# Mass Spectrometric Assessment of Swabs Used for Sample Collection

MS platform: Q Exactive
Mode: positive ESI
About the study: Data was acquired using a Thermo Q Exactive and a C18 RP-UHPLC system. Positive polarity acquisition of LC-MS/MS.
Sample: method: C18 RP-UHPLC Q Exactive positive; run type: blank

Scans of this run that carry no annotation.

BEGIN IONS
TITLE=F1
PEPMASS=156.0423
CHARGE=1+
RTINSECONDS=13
156.0423 100
113.9638 35
131.9743 26
72.9374 25
74.0967 19
130.0631 11
90.9477 10
108.9584 2
144.9670 2
96.9683 2
115.9637 2
END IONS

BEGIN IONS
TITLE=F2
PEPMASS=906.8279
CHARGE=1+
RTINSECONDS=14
226.9518 100
90.9768 53
158.9644 49
362.9257 13
430.9140 11
170.9700 10
END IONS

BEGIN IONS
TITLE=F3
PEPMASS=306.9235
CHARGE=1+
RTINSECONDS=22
306.9240 100
216.9462 30
198.9361 23
185.1363 8
187.0591 5
194.2302 4
257.9615 3
234.0991 3
89.0161 3
282.8205 3
88.1244 3
62.0943 3
169.0123 3
95.0329 3
END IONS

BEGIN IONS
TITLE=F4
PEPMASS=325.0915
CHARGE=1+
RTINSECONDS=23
325.0933 100
231.0840 24
173.0786 15
307.0841 13
217.1047 10
217.0384 7
163.0276 7
226.9900 3
242.1092 3
155.0681 2
175.0031 2
301.9207 2
263.0641 2
252.0158 2
56.0497 1
END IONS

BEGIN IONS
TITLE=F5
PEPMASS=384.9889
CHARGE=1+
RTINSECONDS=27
205.0160 100
179.0002 32
384.9888 13
261.1321 11
217.1052 11
116.9635 8
101.0596 8
300.8630 7
134.9737 7
END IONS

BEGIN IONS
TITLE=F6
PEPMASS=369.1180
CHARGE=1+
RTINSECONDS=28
369.1213 100
217.1051 30
261.1309 18
351.1091 14
199.0944 10
279.0612 6
173.0788 6
275.1090 5
271.1520 4
307.0885 4
235.0344 4
207.0544 4
263.0645 2
163.0283 2
261.0650 2
325.0264 2
89.0597 1
END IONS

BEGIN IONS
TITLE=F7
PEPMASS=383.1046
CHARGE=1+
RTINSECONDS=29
383.1049 100
217.1046 27
275.1097 26
231.0845 24
261.1308 13
279.0600 7
203.0222 6
173.0790 5
307.0914 5
365.0880 5
249.0138 5
187.0564 4
169.8930 3
END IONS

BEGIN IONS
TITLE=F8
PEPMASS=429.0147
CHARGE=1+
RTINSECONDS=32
249.0422 100
205.0161 24
179.0003 15
429.0146 9
248.0335 7
END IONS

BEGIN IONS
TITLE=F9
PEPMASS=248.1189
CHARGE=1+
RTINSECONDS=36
215.0894 100
216.0928 21
248.1190 13
103.0390 7
102.0551 4
END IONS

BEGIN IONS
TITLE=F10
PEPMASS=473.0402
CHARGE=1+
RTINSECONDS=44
293.0686 100
249.0428 27
205.0159 10
377.0359 8
371.8411 8
154.8755 8
124.9496 7
226.2177 7
294.8577 6
305.1624 6
174.8051 6
END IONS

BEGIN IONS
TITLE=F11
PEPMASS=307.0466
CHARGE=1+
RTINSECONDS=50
249.0421 100
307.0473 62
205.0161 30
219.0320 23
193.0159 22
179.0003 17
222.0188 10
116.9635 10
263.0575 9
148.9901 9
192.0081 6
130.9791 6
250.0453 5
134.9738 5
261.0421 5
185.1360 4
END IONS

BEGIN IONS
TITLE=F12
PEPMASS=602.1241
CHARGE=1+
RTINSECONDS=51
297.0921 100
253.0664 14
602.1258 13
END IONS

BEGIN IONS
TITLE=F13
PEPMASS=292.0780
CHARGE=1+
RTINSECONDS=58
177.0437 100
133.0174 67
221.0700 59
151.0280 39
56.9653 29
247.0856 23
203.0592 22
195.0542 22
207.0547 17
163.0281 13
292.0812 13
265.0956 12
233.0694 12
249.0417 11
273.0940 10
222.0740 9
70.9808 9
178.0469 8
END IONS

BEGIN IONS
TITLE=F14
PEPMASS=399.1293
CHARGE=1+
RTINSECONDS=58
305.1570 100
335.1682 15
399.1297 12
257.0845 7
306.1599 7
END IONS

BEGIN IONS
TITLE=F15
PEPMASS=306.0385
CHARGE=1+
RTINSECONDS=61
249.0421 100
177.0436 91
273.0945 59
219.0316 47
222.0188 45
205.0156 34
133.0175 32
192.0087 29
193.0159 23
235.0849 23
235.9978 22
306.0406 21
195.0541 16
179.0004 15
151.0280 14
178.0471 13
116.9634 13
247.0483 12
END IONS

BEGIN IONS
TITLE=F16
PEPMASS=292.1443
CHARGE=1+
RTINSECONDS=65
259.1154 100
292.1446 31
260.1190 20
273.0941 9
274.0996 4
END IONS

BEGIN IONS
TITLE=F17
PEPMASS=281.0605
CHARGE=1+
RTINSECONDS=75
281.0612 100
86.0602 55
87.0442 28
253.0665 15
235.0558 5
END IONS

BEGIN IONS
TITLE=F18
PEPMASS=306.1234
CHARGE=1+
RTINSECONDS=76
273.0946 100
217.1051 90
306.1236 35
274.0984 21
231.0846 18
218.1083 17
247.1155 12
END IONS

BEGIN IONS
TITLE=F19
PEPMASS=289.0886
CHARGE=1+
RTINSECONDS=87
289.0899 100
231.0845 14
229.0509 9
146.8999 2
END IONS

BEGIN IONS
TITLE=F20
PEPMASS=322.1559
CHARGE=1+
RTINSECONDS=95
303.1413 100
304.1452 32
322.1595 16
207.0540 6
277.0956 5
233.0704 5
END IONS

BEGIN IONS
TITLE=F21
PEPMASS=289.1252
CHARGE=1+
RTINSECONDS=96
289.1259 100
231.0838 13
123.4515 2
53.8804 2
114.5117 2
84.6110 2
81.8392 2
242.4673 2
70.4838 2
51.7368 2
END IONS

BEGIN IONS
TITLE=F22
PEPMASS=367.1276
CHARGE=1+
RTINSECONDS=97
321.1220 100
277.0959 30
233.0695 24
207.0541 8
322.1228 7
198.9937 6
251.0810 5
163.1499 5
81.9648 4
57.9533 4
END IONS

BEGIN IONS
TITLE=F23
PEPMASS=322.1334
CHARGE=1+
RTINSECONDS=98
303.1413 100
304.1447 31
233.0700 25
277.0956 25
207.0544 24
163.0280 19
251.0799 16
322.1315 15
189.0437 10
119.0016 5
END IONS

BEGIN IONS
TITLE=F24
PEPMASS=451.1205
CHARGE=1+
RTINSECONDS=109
451.1224 100
331.1723 18
268.6389 3
348.6316 3
435.9951 3
72.6508 3
58.7809 2
59.2432 2
END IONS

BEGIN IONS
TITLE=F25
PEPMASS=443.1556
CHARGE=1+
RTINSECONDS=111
349.1839 100
443.1549 13
379.1943 10
END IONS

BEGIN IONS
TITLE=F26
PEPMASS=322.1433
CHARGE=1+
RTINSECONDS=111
303.1414 100
322.1465 33
304.1447 27
263.1359 18
262.1337 5
261.1315 4
END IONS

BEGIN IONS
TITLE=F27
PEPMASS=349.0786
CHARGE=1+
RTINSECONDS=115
349.0833 100
291.0753 27
221.0701 25
317.1215 23
177.0435 20
133.0175 16
203.0591 8
263.0575 7
151.0281 7
189.0435 4
119.0016 4
262.0136 4
201.0437 4
205.0383 3
175.0275 3
247.0857 3
159.0334 3
196.0036 3
END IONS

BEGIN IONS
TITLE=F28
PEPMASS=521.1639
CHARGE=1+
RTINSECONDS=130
417.2096 100
521.1650 98
327.1384 41
239.0869 19
439.1917 17
418.2145 15
353.1563 6
END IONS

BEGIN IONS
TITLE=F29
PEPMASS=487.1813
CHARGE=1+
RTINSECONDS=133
393.2101 100
487.1786 13
423.2212 12
394.2139 8
END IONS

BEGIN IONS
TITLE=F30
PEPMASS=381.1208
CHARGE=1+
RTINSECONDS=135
381.1211 100
249.0420 34
337.0946 31
293.0680 24
205.0160 23
179.0003 14
292.0602 7
307.0836 6
248.0335 6
222.0190 5
275.0577 5
338.0980 4
116.9635 4
219.0318 3
250.0452 3
134.9739 2
263.0573 2
160.9897 2
END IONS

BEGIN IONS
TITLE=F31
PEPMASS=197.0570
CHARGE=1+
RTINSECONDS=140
168.0545 100
146.0413 32
139.0517 23
197.0572 22
126.0439 13
159.0493 8
133.0335 6
155.0466 6
END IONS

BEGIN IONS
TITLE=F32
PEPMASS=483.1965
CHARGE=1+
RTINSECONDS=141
393.2099 100
483.1970 33
394.2131 13
END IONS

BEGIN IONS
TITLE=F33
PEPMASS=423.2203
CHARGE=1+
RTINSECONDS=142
405.1740 100
81.0703 4
END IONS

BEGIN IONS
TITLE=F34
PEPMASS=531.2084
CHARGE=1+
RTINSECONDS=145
437.2360 100
467.2467 14
531.2083 13
438.2400 9
END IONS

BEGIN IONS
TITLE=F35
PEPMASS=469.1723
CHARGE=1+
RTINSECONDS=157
469.1740 100
249.0423 34
425.1477 24
205.0162 23
337.0948 20
293.0680 18
381.1208 17
179.0004 15
248.0336 8
222.0191 7
292.0607 6
275.0582 5
380.1147 5
307.0840 5
426.1513 4
116.9633 4
263.0574 3
319.0846 3
END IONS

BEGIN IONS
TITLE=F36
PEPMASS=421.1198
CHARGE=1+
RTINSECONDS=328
259.1582 100
359.1205 29
313.1685 26
233.1428 24
277.1688 21
215.1322 15
377.1313 14
146.9966 6
329.1649 5
260.1607 5
421.1209 5
171.1383 4
END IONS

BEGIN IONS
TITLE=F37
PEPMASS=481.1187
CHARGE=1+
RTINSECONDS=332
319.1569 100
301.1459 76
275.1305 33
481.1206 14
179.0005 12
320.1599 8
299.1298 7
116.9635 6
273.1144 6
302.1485 6
229.0892 6
231.1045 6
371.1520 5
255.1049 4
END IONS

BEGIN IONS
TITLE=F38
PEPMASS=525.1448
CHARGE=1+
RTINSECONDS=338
345.1728 100
319.1568 11
346.1758 11
275.1304 11
301.1459 10
179.0003 9
205.0161 9
525.1456 4
END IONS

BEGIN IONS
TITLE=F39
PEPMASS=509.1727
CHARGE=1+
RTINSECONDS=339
347.2111 100
329.2002 99
303.1842 85
465.1835 80
259.1582 75
233.1427 60
215.1321 36
401.2216 23
509.1725 22
447.1734 20
285.1731 16
277.1686 12
231.1271 9
251.1526 8
330.2038 8
466.1874 8
348.2142 8
304.1869 7
END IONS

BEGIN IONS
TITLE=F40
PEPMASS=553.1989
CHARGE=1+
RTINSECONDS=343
373.2274 100
259.1582 50
303.1842 48
509.2095 47
233.1427 31
347.2111 30
329.2002 26
553.1967 26
215.1322 22
391.2373 17
285.1736 10
207.0543 9
163.0280 9
374.2314 8
233.0699 8
277.1691 8
89.0610 6
189.0435 5
END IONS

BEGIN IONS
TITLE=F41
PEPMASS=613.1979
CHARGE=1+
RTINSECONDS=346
433.2254 100
171.1382 18
389.1992 17
269.2112 11
434.2285 11
345.1729 9
249.0421 8
205.0162 8
179.0004 5
89.0598 4
248.0338 4
END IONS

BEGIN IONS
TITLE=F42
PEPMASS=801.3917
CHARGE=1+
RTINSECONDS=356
621.4196 100
703.4255 51
622.4224 15
89.0598 10
721.4382 10
704.4282 9
133.0862 4
END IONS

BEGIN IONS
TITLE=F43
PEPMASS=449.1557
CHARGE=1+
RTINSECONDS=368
426.1401 100
421.1346 38
403.1239 35
444.1507 21
383.0982 14
427.1431 10
408.1287 8
381.0831 7
203.0517 6
283.1143 4
91.0544 4
END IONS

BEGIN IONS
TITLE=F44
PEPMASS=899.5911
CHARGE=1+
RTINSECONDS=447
227.2010 100
215.1284 38
89.0599 13
228.2047 5
133.0862 5
END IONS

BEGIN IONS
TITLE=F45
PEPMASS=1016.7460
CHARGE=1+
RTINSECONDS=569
227.2010 100
199.1695 15
255.2321 13
228.2041 7
END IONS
